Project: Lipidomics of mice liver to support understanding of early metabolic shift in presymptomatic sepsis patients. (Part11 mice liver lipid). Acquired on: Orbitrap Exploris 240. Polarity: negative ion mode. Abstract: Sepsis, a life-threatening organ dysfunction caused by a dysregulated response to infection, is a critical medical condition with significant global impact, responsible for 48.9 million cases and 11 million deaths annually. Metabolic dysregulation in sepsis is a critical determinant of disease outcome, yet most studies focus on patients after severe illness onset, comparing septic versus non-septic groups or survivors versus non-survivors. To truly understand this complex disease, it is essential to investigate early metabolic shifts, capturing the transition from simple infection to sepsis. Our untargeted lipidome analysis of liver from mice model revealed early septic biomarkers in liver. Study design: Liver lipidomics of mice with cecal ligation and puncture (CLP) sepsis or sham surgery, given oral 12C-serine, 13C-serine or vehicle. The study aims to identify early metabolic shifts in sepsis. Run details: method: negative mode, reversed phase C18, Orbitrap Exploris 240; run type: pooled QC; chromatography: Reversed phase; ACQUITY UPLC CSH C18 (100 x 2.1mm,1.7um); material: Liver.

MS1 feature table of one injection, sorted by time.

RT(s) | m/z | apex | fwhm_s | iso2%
120 | 201.071 | 6.9e5 | 5 | -
120 | 635.059 | 6.7e5 | 4 | -
120 | 623.109 | 6.2e5 | 8 | -
120 | 678.254 | 5.2e5 | 4 | -
120 | 720.092 | 5.1e5 | 7 | -
120 | 560.135 | 5.0e5 | 3 | -
120 | 675.025 | 5.0e5 | 6 | 46
120 | 679.025 | 4.4e5 | 5 | -
120 | 618.057 | 4.3e5 | 5 | 60
120 | 695.021 | 4.2e5 | 3 | -
120 | 431.032 | 3.9e5 | 4 | -
120 | 243.053 | 3.9e5 | 4 | -
120 | 615.118 | 3.7e5 | 5 | -
120 | 227.493 | 3.5e5 | 3 | -
120 | 616.119 | 3.3e5 | 5 | -
120 | 317.072 | 2.7e5 | 5 | -
120 | 606.140 | 2.5e5 | 5 | -
121 | 285.065 | 4.9e5 | 4 | -
121 | 934.339 | 4.7e5 | 3 | -
121 | 697.019 | 4.1e5 | 5 | -
121 | 649.088 | 3.6e5 | 5 | -
121 | 617.116 | 2.6e5 | 5 | -
121 | 709.020 | 2.2e5 | 7 | -
121 | 658.004 | 1.9e5 | 9 | -
121 | 548.297 | 6.1e5 | 5 | -
121 | 678.025 | 3.7e5 | 4 | -
121 | 310.931 | 2.2e5 | 47 | -
122 | 625.105 | 8.0e5 | 8 | -
122 | 889.370 | 5.2e5 | 3 | -
122 | 743.134 | 2.5e5 | 4 | -
123 | 674.024 | 6.7e5 | 8 | -
123 | 523.062 | 5.1e5 | 3 | -
123 | 693.034 | 3.4e5 | 8 | -
123 | 668.032 | 3.0e5 | 7 | -
123 | 665.994 | 1.7e5 | 5 | -
124 | 685.003 | 3.6e5 | 10 | -
124 | 664.082 | 3.0e5 | 4 | 48
125 | 637.052 | 6.1e5 | 4 | 32
125 | 683.078 | 2.4e5 | 4 | -
125 | 506.325 | 1.9e5 | 4 | -
126 | 577.084 | 1.2e6 | 4 | 27
126 | 341.049 | 2.5e5 | 5 | -
126 | 711.070 | 2.3e5 | 5 | 48
127 | 210.950 | 9.6e5 | 7 | -
127 | 299.002 | 2.6e5 | 6 | -
127 | 596.009 | 2.4e5 | 3 | 56
127 | 219.845 | 1.9e5 | 5 | -
127 | 497.093 | 2.5e5 | 5 | 68
127 | 346.018 | 1.9e5 | 14 | -
128 | 493.242 | 4.9e5 | 14 | -
128 | 523.060 | 2.7e5 | 5 | 33
128 | 671.099 | 2.2e5 | 3 | -
128 | 489.246 | 1.5e5 | 7 | -
128 | 513.117 | 1.4e5 | 7 | -
129 | 299.026 | 1.2e6 | 8 | -
129 | 464.163 | 9.6e5 | 4 | 32
129 | 490.111 | 8.1e5 | 7 | 105
129 | 474.192 | 4.7e5 | 4 | -
129 | 221.025 | 4.0e5 | 14 | -
129 | 297.047 | 4.0e5 | 6 | -
129 | 477.141 | 3.2e5 | 6 | 27
129 | 373.045 | 3.2e5 | 5 | 22
129 | 494.105 | 3.0e5 | 7 | -
129 | 458.128 | 2.8e5 | 5 | -
129 | 542.179 | 2.5e5 | 4 | -
129 | 235.926 | 2.0e5 | 5 | -
129 | 249.978 | 1.9e5 | 5 | -
129 | 452.139 | 1.9e5 | 6 | -
129 | 505.051 | 1.9e5 | 4 | 23
129 | 215.868 | 1.4e5 | 5 | -
129 | 417.244 | 9.9e5 | 4 | -
129 | 666.536 | 8.5e5 | 3 | -
129 | 495.221 | 5.4e5 | 5 | -
129 | 447.064 | 4.7e5 | 5 | 25
129 | 325.184 | 4.3e5 | 5 | -
129 | 421.226 | 4.2e5 | 4 | -
129 | 513.226 | 3.1e5 | 5 | -
129 | 429.195 | 2.5e5 | 3 | -
129 | 300.026 | 2.4e5 | 8 | -
129 | 803.397 | 2.3e5 | 3 | 86
129 | 604.150 | 2.3e5 | 4 | -
129 | 683.504 | 2.0e5 | 3 | -
129 | 297.153 | 1.9e5 | 5 | -
129 | 672.137 | 1.8e5 | 3 | -
129 | 731.507 | 1.7e5 | 5 | -
129 | 575.196 | 1.7e5 | 5 | -
129 | 310.870 | 1.6e5 | 16 | -
129 | 429.266 | 1.5e5 | 5 | -
129 | 291.200 | 1.4e5 | 4 | -
129 | 265.148 | 1.4e5 | 4 | -
130 | 311.169 | 4.6e5 | 5 | -
130 | 225.025 | 3.8e5 | 5 | -
130 | 339.199 | 2.8e5 | 5 | -
130 | 801.401 | 1.8e5 | 3 | -
130 | 277.184 | 1.7e5 | 5 | -
130 | 357.014 | 1.6e5 | 5 | -
131 | 431.032 | 2.4e5 | 5 | 25
132 | 517.240 | 1.6e5 | 7 | -
133 | 303.233 | 8.0e5 | 4 | -
133 | 584.078 | 7.2e5 | 3 | 25
133 | 515.190 | 2.3e5 | 3 | -
133 | 465.207 | 2.2e5 | 4 | -
133 | 432.161 | 1.8e5 | 3 | -
133 | 655.062 | 5.5e5 | 3 | 35
133 | 655.976 | 5.1e5 | 3 | 62
133 | 666.005 | 2.3e5 | 3 | 31
133 | 609.057 | 2.1e5 | 4 | 58
133 | 301.023 | 1.6e5 | 8 | -
134 | 591.118 | 7.5e5 | 3 | 25
134 | 623.089 | 5.2e5 | 3 | 31
134 | 645.948 | 3.5e5 | 4 | 104
134 | 670.029 | 3.4e5 | 6 | 69
134 | 711.072 | 3.0e5 | 5 | 37
135 | 660.000 | 2.8e5 | 5 | 71
135 | 256.955 | 8.3e5 | 9 | -
135 | 785.092 | 6.2e5 | 4 | -
135 | 707.076 | 5.3e5 | 4 | 85
135 | 805.993 | 4.1e5 | 4 | -
135 | 734.095 | 3.8e5 | 4 | 58
135 | 807.991 | 3.6e5 | 4 | 33
135 | 806.994 | 3.4e5 | 4 | -
135 | 797.962 | 2.8e5 | 4 | 33
135 | 759.074 | 1.7e5 | 4 | 65
136 | 299.002 | 2.6e5 | 8 | -
136 | 795.964 | 2.4e5 | 4 | -
136 | 681.096 | 2.4e5 | 4 | 50
137 | 653.081 | 1.3e6 | 3 | 30
137 | 683.058 | 9.0e5 | 4 | 36
137 | 447.064 | 7.5e5 | 7 | 24
137 | 341.049 | 3.0e5 | 6 | -
137 | 219.845 | 2.4e5 | 6 | -
137 | 672.003 | 2.2e5 | 3 | -
137 | 674.003 | 1.6e5 | 3 | -
137 | 573.089 | 1.6e5 | 4 | -
137 | 221.842 | 1.5e5 | 7 | -
137 | 593.044 | 1.5e5 | 3 | -
139 | 590.064 | 1.0e6 | 2 | -
140 | 533.118 | 1.1e6 | 6 | -
140 | 610.985 | 8.7e5 | 3 | -
140 | 645.072 | 7.9e5 | 5 | -
140 | 203.074 | 1.4e6 | 4 | -
140 | 371.065 | 1.2e6 | 3 | -
140 | 627.067 | 1.1e6 | 5 | -
140 | 418.072 | 9.5e5 | 3 | -
140 | 445.085 | 8.6e5 | 4 | -
140 | 591.137 | 8.1e5 | 5 | -
140 | 621.093 | 7.5e5 | 5 | -
140 | 227.496 | 5.9e5 | 5 | -
141 | 201.071 | 9.9e5 | 5 | -
141 | 227.493 | 6.2e5 | 3 | -
141 | 619.016 | 6.2e5 | 5 | -
141 | 645.990 | 4.7e5 | 5 | -
141 | 294.885 | 3.3e5 | 9 | -
142 | 372.901 | 3.7e5 | 38 | -
142 | 339.199 | 3.0e5 | 7 | -
143 | 567.088 | 7.8e5 | 3 | -
143 | 391.073 | 5.8e5 | 7 | -
143 | 521.082 | 4.6e5 | 3 | -
143 | 440.074 | 3.5e5 | 3 | -
144 | 785.092 | 7.7e5 | 4 | -
144 | 857.325 | 3.1e5 | 3 | -
144 | 408.160 | 2.6e5 | 2 | -
144 | 373.045 | 6.8e5 | 4 | -
144 | 644.013 | 3.8e5 | 3 | -
144 | 708.076 | 3.6e5 | 4 | -
144 | 710.074 | 2.8e5 | 3 | -
144 | 734.095 | 2.6e5 | 3 | -
144 | 310.931 | 2.3e5 | 29 | -
144 | 508.876 | 2.2e5 | 29 | -
144 | 299.026 | 2.1e5 | 3 | -
144 | 806.993 | 1.8e5 | 3 | -
145 | 595.095 | 1.4e6 | 4 | 38
145 | 787.066 | 1.2e6 | 4 | 47
145 | 631.985 | 7.0e5 | 3 | 89
145 | 571.111 | 3.5e5 | 3 | -
145 | 711.070 | 3.0e5 | 5 | -
145 | 637.143 | 2.8e5 | 3 | -
145 | 797.961 | 2.5e5 | 3 | -
145 | 623.955 | 2.5e5 | 3 | -
145 | 795.964 | 2.4e5 | 3 | -
145 | 621.958 | 2.0e5 | 3 | -
146 | 670.028 | 6.5e5 | 4 | 71
146 | 659.999 | 4.2e5 | 5 | 102
146 | 663.995 | 1.9e5 | 4 | -
146 | 607.061 | 1.4e5 | 3 | -
150 | 547.092 | 5.0e5 | 4 | -
152 | 681.096 | 1.5e5 | 5 | 38
152 | 711.070 | 3.9e5 | 9 | 38
155 | 607.059 | 1.3e6 | 5 | 30
155 | 228.960 | 1.6e5 | 26 | -
155 | 579.062 | 1.4e5 | 3 | 28
156 | 615.955 | 1.5e5 | 5 | 86
157 | 547.092 | 3.2e5 | 5 | -
160 | 671.099 | 2.6e5 | 4 | 42
160 | 465.304 | 4.0e5 | 5 | -
160 | 204.974 | 1.4e5 | 26 | -
163 | 205.840 | 2.3e5 | 25 | -
163 | 207.837 | 2.2e5 | 27 | -
163 | 215.868 | 1.6e5 | 25 | -
165 | 757.074 | 1.6e5 | 4 | 38
